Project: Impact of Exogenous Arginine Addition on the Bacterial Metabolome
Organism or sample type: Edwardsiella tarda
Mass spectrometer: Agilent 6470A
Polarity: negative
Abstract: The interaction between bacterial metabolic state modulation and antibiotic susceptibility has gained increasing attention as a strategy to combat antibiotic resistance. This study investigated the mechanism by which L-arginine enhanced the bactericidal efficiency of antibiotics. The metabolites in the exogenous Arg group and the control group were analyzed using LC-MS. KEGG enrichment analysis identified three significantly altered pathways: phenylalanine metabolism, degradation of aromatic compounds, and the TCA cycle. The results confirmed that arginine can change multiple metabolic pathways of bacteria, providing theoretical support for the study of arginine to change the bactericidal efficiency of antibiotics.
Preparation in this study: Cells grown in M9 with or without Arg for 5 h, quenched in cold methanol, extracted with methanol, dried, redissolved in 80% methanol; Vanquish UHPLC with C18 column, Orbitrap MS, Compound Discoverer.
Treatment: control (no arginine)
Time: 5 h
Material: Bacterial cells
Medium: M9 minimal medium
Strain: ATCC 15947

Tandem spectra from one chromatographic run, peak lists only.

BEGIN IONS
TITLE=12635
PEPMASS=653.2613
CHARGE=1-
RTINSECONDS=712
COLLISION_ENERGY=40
528.018 78
415.195 112
328.995 999
310.986 90
304.912 102
282.989 76
267.233 161
254.959 140
236.949 177
218.044 806
180.921 443
174.955 340
164.927 205
162.947 79
152.995 224
146.960 192
136.931 261
78.958 754
END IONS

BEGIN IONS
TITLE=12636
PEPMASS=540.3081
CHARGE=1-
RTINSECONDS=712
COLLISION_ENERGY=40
540.308 593
421.238 97
407.222 88
381.933 50
267.265 68
267.233 999
253.217 758
217.759 658
174.956 82
152.995 606
146.961 50
78.958 489
69.044 45
END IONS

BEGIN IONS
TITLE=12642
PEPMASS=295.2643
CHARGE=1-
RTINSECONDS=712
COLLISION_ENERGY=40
295.265 999
219.934 8
164.926 47
158.978 5
136.931 29
END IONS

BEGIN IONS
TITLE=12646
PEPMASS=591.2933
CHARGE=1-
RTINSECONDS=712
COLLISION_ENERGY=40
524.304 58
523.305 756
416.671 38
384.696 39
327.182 37
304.913 89
295.299 77
295.264 999
279.234 119
267.233 86
217.864 216
217.837 260
174.955 152
152.995 559
146.960 136
110.975 42
78.958 370
71.090 38
END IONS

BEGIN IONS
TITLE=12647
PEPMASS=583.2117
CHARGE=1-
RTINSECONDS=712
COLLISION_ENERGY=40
537.207 690
527.944 77
449.156 218
415.192 113
310.932 120
304.915 91
258.945 851
242.944 184
240.935 715
184.908 329
174.955 605
170.893 213
167.011 113
154.897 999
152.995 130
146.960 346
136.931 94
78.958 682
END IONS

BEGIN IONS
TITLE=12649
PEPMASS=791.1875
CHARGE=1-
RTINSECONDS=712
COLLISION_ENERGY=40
677.196 999
480.887 153
434.893 140
425.220 520
366.906 155
304.915 352
282.886 126
224.859 165
174.955 712
167.011 261
164.926 306
152.997 104
146.961 618
78.958 269
END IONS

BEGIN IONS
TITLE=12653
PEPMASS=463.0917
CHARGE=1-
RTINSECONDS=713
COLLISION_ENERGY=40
296.268 41
295.264 999
295.185 12
217.868 25
185.021 27
167.011 12
110.984 22
78.958 24
END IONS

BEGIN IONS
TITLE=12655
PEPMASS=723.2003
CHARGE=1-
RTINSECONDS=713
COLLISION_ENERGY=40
700.672 107
677.193 916
562.725 95
434.875 170
425.223 298
398.931 141
304.914 535
295.264 107
220.023 551
194.938 177
174.955 999
167.011 363
164.927 310
146.960 798
78.958 428
52.955 88
END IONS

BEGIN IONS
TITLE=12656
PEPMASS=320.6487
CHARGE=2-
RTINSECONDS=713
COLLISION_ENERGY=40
276.896 83
267.234 39
264.896 46
220.907 19
218.202 71
191.946 30
190.928 44
176.071 14
174.955 999
160.976 27
152.995 65
146.960 557
146.939 98
118.965 75
116.927 13
102.948 121
78.958 33
61.987 25
END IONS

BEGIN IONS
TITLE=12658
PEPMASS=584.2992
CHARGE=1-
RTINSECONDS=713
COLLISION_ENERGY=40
547.635 117
540.312 405
539.201 157
538.212 368
421.239 183
304.912 128
296.269 149
267.233 763
260.944 157
258.946 208
253.218 499
240.936 306
174.955 229
170.892 140
154.897 674
152.995 673
146.960 131
78.958 999
END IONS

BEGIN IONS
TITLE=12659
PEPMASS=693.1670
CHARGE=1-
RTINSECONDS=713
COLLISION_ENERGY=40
693.174 229
368.899 999
324.911 75
322.895 161
296.969 188
295.265 202
238.942 135
236.948 178
226.873 101
220.114 349
174.956 176
167.011 148
164.926 237
152.995 229
146.960 104
131.039 80
110.984 108
78.958 559
END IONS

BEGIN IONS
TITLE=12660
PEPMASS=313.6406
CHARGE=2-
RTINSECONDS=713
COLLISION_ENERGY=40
256.868 289
252.990 199
220.107 240
200.881 221
182.945 250
182.896 304
178.948 231
176.959 458
174.955 884
164.927 221
152.995 999
146.960 540
138.906 552
136.894 206
116.928 212
115.919 311
94.916 394
78.958 241
END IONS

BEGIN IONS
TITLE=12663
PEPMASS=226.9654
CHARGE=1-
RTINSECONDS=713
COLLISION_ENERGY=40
206.987 48
191.918 55
178.991 31
173.920 35
164.929 43
162.998 67
159.979 62
158.978 999
150.915 101
145.031 36
142.991 98
130.983 942
114.988 257
110.975 87
103.924 37
102.987 180
86.993 125
70.998 86
END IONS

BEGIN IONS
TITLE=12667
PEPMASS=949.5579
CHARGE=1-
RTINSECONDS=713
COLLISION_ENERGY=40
949.554 90
677.194 15
464.285 24
463.283 384
366.906 12
296.267 46
295.264 999
219.268 51
219.242 12
185.021 28
174.955 23
167.010 16
152.995 17
146.960 12
110.984 34
78.958 57
END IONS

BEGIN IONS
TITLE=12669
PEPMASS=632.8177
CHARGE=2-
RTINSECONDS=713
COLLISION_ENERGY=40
588.331 81
587.193 90
565.211 89
564.831 469
564.209 172
519.202 136
463.178 49
434.871 360
304.914 658
295.263 72
267.233 57
218.791 188
174.955 999
167.010 92
152.995 237
146.960 428
115.919 67
110.984 60
END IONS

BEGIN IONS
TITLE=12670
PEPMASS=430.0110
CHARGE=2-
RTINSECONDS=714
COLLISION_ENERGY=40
852.897 49
816.284 54
304.917 87
297.668 46
294.886 197
238.553 40
217.828 613
174.955 123
164.926 160
157.172 41
152.995 57
146.960 68
141.282 44
103.828 43
78.958 999
66.873 41
63.039 46
END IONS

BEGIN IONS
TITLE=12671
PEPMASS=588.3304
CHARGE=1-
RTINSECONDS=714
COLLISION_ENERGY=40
588.332 604
521.240 85
321.907 79
305.920 62
304.914 209
295.264 999
292.059 153
224.875 78
224.853 64
217.825 245
217.788 87
191.947 71
174.955 275
152.995 494
146.961 164
115.920 70
78.958 511
61.987 71
END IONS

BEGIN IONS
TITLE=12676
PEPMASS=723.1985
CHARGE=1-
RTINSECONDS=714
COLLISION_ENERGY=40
677.193 999
580.453 94
487.457 94
434.873 94
425.223 332
398.935 95
306.161 101
304.913 500
296.970 110
250.964 88
174.955 814
167.010 187
164.943 74
164.926 289
146.960 500
118.965 114
78.958 494
END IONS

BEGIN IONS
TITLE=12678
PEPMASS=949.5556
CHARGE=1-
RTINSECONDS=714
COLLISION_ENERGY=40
949.559 81
677.197 18
502.881 11
464.287 25
463.357 14
463.283 348
366.903 13
296.267 37
295.264 999
295.183 12
185.021 24
174.955 19
167.010 21
146.960 19
110.984 26
78.958 54
END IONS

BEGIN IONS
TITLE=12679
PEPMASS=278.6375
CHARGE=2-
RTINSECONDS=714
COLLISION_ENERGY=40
250.919 423
238.994 81
227.201 513
222.925 237
217.804 529
194.930 113
174.955 436
164.926 510
152.995 606
148.957 999
146.960 431
136.931 190
120.961 734
115.920 124
106.927 81
104.959 77
100.925 84
78.958 309
END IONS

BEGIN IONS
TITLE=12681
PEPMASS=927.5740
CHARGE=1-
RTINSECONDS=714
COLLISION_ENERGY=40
677.201 89
480.887 62
464.286 52
463.282 581
434.894 55
398.939 31
385.651 32
296.269 39
295.264 999
295.226 50
284.818 25
174.954 162
152.996 32
146.960 89
78.958 58
END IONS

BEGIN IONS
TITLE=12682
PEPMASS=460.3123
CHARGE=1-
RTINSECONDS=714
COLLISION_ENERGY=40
423.117 469
391.271 460
330.838 844
271.996 408
224.876 429
224.854 521
195.868 417
174.955 999
167.926 552
146.959 500
78.958 993
65.968 460
END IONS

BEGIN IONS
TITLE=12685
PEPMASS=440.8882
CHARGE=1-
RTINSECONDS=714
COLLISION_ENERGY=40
305.916 18
304.914 953
304.882 13
304.872 22
294.884 15
276.921 11
248.924 16
220.929 15
218.133 104
174.955 999
164.927 17
160.976 22
158.978 10
146.960 672
118.965 87
78.959 12
END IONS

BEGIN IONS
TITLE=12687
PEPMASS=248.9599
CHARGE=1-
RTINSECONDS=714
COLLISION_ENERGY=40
242.785 24
228.989 126
221.096 111
202.879 32
190.850 23
180.972 31
180.899 58
173.001 21
146.960 26
136.909 153
118.926 37
116.994 31
115.920 82
112.984 999
110.975 28
92.919 89
79.956 40
62.905 22
END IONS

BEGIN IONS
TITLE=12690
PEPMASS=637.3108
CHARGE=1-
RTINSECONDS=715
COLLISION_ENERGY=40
575.309 93
464.283 76
421.237 202
420.951 52
304.915 90
267.233 190
174.955 229
171.006 104
152.995 999
146.960 127
130.890 45
110.975 72
96.968 91
78.958 853
END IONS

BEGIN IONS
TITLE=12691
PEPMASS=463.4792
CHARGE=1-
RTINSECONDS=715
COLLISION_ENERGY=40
296.267 70
295.264 999
295.184 12
217.850 26
185.021 28
167.011 12
110.984 25
78.958 32
END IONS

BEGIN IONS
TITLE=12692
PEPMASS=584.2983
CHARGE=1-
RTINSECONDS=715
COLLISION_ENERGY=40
540.309 375
538.211 358
421.238 178
407.221 127
267.232 545
260.944 114
258.945 339
253.217 404
240.935 241
218.136 288
218.109 547
184.908 129
174.956 202
170.892 133
156.895 196
154.897 510
152.995 586
78.958 999
END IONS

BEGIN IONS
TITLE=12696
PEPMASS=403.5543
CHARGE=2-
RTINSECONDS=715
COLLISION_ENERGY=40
728.163 91
403.555 147
382.551 92
348.679 39
339.079 42
315.024 52
268.237 60
267.233 700
224.137 86
211.001 49
174.955 61
158.924 52
152.995 115
146.960 43
134.046 315
130.943 58
96.968 77
78.958 999
END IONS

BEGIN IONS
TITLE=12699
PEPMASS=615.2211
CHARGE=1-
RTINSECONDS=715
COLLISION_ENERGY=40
615.222 79
547.235 999
425.222 530
415.192 358
395.210 78
336.961 163
296.969 551
295.263 185
268.974 104
250.965 85
194.937 190
167.011 794
164.926 619
152.994 64
146.961 64
136.931 165
110.984 335
78.958 725
END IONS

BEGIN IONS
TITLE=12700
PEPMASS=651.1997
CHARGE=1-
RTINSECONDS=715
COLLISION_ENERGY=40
605.191 345
537.208 693
415.192 619
326.935 230
304.915 222
286.940 305
267.232 151
258.947 293
240.934 329
184.908 229
174.955 675
167.010 202
164.926 615
154.897 698
152.995 264
146.960 249
136.931 463
78.958 999
END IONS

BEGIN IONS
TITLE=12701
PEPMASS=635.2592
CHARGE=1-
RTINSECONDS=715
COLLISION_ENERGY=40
635.260 209
436.872 38
407.219 84
304.915 104
294.885 53
253.217 40
218.132 246
218.105 152
174.955 168
171.005 337
164.926 61
152.995 588
146.960 127
96.968 73
84.970 29
78.958 999
END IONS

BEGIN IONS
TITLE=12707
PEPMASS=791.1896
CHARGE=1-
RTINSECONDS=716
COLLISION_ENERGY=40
677.194 901
425.222 378
378.143 178
304.914 313
296.969 253
174.956 999
167.010 244
164.926 249
146.960 604
78.958 432
75.977 185
END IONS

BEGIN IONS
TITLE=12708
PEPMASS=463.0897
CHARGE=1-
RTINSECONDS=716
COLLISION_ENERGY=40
296.268 22
295.293 20
295.264 999
295.184 12
218.279 27
185.022 26
167.011 10
110.984 26
78.958 30
END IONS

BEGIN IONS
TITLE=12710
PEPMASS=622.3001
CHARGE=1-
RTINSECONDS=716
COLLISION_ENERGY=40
464.279 402
449.269 130
418.891 153
304.914 298
294.885 176
267.233 687
232.016 133
219.890 383
219.862 403
187.888 132
174.955 328
174.053 128
164.926 375
152.995 999
146.959 203
136.931 182
78.958 989
62.963 134
END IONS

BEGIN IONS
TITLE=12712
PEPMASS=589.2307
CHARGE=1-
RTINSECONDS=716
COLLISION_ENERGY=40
580.130 76
521.239 646
463.282 168
332.859 81
304.914 432
296.267 260
295.263 999
231.218 75
217.919 429
217.892 495
174.955 556
152.995 382
146.960 332
130.944 124
115.919 151
102.956 139
100.932 105
78.958 643
END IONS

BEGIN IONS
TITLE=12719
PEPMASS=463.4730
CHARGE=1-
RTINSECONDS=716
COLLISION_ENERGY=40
296.267 50
295.264 999
220.158 11
185.021 30
167.010 10
110.984 24
78.958 26
END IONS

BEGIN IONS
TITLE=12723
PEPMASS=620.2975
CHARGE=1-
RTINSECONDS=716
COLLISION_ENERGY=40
422.242 97
421.237 54
295.263 242
292.059 65
286.084 96
267.232 78
217.746 305
174.955 63
159.798 39
153.999 46
152.995 992
96.968 84
78.958 999
END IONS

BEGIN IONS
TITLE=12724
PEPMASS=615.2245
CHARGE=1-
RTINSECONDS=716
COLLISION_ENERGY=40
547.235 999
501.228 71
425.223 471
415.194 267
336.962 96
296.968 476
295.264 133
268.974 108
250.964 104
219.108 311
219.082 68
194.937 151
167.011 707
164.926 507
136.931 117
113.925 68
110.984 176
78.958 707
END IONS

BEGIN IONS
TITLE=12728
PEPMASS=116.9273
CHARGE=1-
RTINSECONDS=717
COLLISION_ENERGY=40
116.928 999
100.925 28
99.925 187
END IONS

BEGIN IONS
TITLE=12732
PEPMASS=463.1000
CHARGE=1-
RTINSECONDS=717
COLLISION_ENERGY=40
296.268 21
295.264 999
218.780 23
185.021 26
167.011 12
110.984 21
78.958 28
END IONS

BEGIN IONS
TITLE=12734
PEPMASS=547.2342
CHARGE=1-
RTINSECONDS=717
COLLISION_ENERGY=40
547.235 999
501.231 51
463.282 35
459.184 41
415.193 410
295.264 159
268.975 143
250.964 138
222.967 35
194.937 88
167.010 500
164.926 302
136.999 38
136.931 218
110.984 291
104.973 55
78.958 805
62.963 49
END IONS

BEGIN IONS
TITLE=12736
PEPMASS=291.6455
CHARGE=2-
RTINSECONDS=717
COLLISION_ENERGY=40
291.644 65
267.233 297
254.218 65
253.217 458
218.846 128
218.818 128
186.998 81
174.955 470
164.927 135
160.975 236
154.897 268
152.995 999
146.960 370
136.931 105
132.980 194
115.919 83
110.975 72
78.958 329
END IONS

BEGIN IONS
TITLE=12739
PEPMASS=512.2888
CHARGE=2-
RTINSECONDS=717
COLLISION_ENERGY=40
757.347 71
609.392 26
603.344 55
560.300 43
512.289 480
444.814 27
407.222 76
284.270 41
268.237 72
267.233 999
253.216 47
218.924 162
196.036 27
174.955 55
152.995 470
146.959 27
140.943 23
78.958 190
END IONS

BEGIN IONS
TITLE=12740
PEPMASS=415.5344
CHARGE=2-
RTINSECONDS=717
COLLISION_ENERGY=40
752.110 63
394.531 81
284.856 97
278.913 568
250.919 123
222.924 102
222.870 136
174.954 117
164.926 107
154.897 175
148.955 256
146.960 98
136.931 153
134.046 60
126.902 62
115.919 65
110.974 54
78.958 999
END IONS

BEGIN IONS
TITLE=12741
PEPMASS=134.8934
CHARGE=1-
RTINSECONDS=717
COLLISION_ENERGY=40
134.894 999
117.917 14
99.924 39
END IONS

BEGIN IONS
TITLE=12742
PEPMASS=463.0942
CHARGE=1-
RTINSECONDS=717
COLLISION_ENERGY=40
296.267 28
295.345 11
295.264 999
185.022 28
167.010 14
110.984 27
78.958 32
END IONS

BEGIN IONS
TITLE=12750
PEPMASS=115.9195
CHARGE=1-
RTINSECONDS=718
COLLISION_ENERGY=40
115.920 999
100.925 12
99.925 392
END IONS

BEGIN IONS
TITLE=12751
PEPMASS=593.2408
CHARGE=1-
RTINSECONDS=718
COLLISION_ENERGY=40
548.237 58
547.236 999
501.227 73
459.181 55
415.193 477
295.264 84
268.974 562
250.963 150
194.937 153
174.956 79
167.011 503
164.926 472
152.995 86
146.960 35
136.931 170
110.984 242
78.958 730
62.963 50
END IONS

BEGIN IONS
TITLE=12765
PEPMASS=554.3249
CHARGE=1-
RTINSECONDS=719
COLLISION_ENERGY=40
554.329 274
421.236 111
381.206 49
304.915 31
294.885 45
268.237 20
267.233 999
227.201 21
218.854 51
218.826 87
174.955 42
167.011 28
164.926 82
152.995 361
146.959 21
136.931 26
96.968 34
78.958 376
END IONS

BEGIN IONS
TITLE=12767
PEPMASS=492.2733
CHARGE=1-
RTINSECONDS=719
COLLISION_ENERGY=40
492.278 618
435.845 107
424.847 134
424.245 188
295.264 780
294.884 446
267.233 999
253.218 108
230.815 89
227.201 299
219.811 158
219.785 426
174.955 182
164.926 622
152.995 257
136.931 206
110.975 118
78.958 318
END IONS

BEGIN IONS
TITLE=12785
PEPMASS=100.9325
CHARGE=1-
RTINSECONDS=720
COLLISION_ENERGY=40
100.932 999
86.000 42
83.929 12
79.908 5
END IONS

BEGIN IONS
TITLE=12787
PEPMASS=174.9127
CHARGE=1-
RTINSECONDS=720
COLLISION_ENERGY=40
160.976 36
146.982 12
146.960 999
132.981 10
118.965 343
116.927 22
102.970 11
END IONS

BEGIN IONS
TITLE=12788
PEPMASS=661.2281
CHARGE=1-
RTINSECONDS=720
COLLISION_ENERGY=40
615.223 344
547.235 999
425.223 211
415.193 477
304.916 142
296.969 205
268.974 329
250.964 142
218.835 599
194.937 205
174.954 480
167.011 600
164.927 560
146.960 362
136.931 137
116.927 115
110.975 137
78.958 834
END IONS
